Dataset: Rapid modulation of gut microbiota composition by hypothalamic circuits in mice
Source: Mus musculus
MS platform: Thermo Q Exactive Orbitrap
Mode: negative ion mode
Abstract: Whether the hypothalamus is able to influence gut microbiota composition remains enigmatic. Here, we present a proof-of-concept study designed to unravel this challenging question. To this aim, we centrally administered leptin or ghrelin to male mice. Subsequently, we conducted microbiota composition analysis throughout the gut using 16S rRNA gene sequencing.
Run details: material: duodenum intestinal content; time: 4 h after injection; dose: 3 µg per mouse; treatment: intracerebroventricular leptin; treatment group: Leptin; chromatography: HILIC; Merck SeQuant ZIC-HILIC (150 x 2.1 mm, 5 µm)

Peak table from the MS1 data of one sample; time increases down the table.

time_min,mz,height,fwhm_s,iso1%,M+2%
5.85,271.127,8.7e4,36,-,-
5.85,408.170,5.5e4,19,-,-
5.85,79.955,4.4e4,69,-,-
5.85,79.957,4.1e4,39,-,-
5.90,556.333,1.8e5,20,-,-
5.90,337.039,7.5e4,13,-,-
5.90,547.294,7.3e4,20,-,-
5.90,91.017,3.4e4,85,-,-
5.95,182.923,4.5e4,72,-,-
5.95,106.006,3.8e4,46,-,-
6.01,68.996,8.4e5,13,-,-
6.01,312.999,1.5e5,13,-,-
6.06,147.031,4.8e5,17,-,-
6.06,71.014,3.7e5,20,-,-
6.06,133.020,3.4e5,13,-,-
6.06,169.052,2.8e5,17,-,-
6.06,231.932,2.6e5,20,-,-
6.06,273.020,1.9e5,33,-,-
6.06,325.041,1.8e5,13,-,-
6.06,236.005,1.4e5,16,-,-
6.06,297.046,1.3e5,13,-,-
6.06,155.875,1.0e5,20,-,-
6.06,144.925,1.0e5,40,-,-
6.06,73.971,9.9e4,26,-,-
6.06,72.993,8.8e4,17,-,-
6.06,133.057,8.1e4,13,-,-
6.06,134.896,6.5e4,23,-,-
6.06,530.279,5.7e4,30,-,-
6.06,140.037,5.4e4,23,-,-
6.06,138.021,5.3e4,30,-,-
6.06,153.032,4.9e4,30,-,-
6.06,183.056,4.8e4,75,-,-
6.06,137.968,4.7e4,23,-,-
6.06,116.908,4.3e4,13,-,-
6.06,114.021,4.0e4,43,-,-
6.06,137.026,3.0e4,33,-,-
6.06,467.302,2.9e4,79,-,-
6.12,175.026,6.6e5,17,-,-
6.12,128.934,6.1e5,26,-,-
6.12,155.000,5.0e5,17,-,-
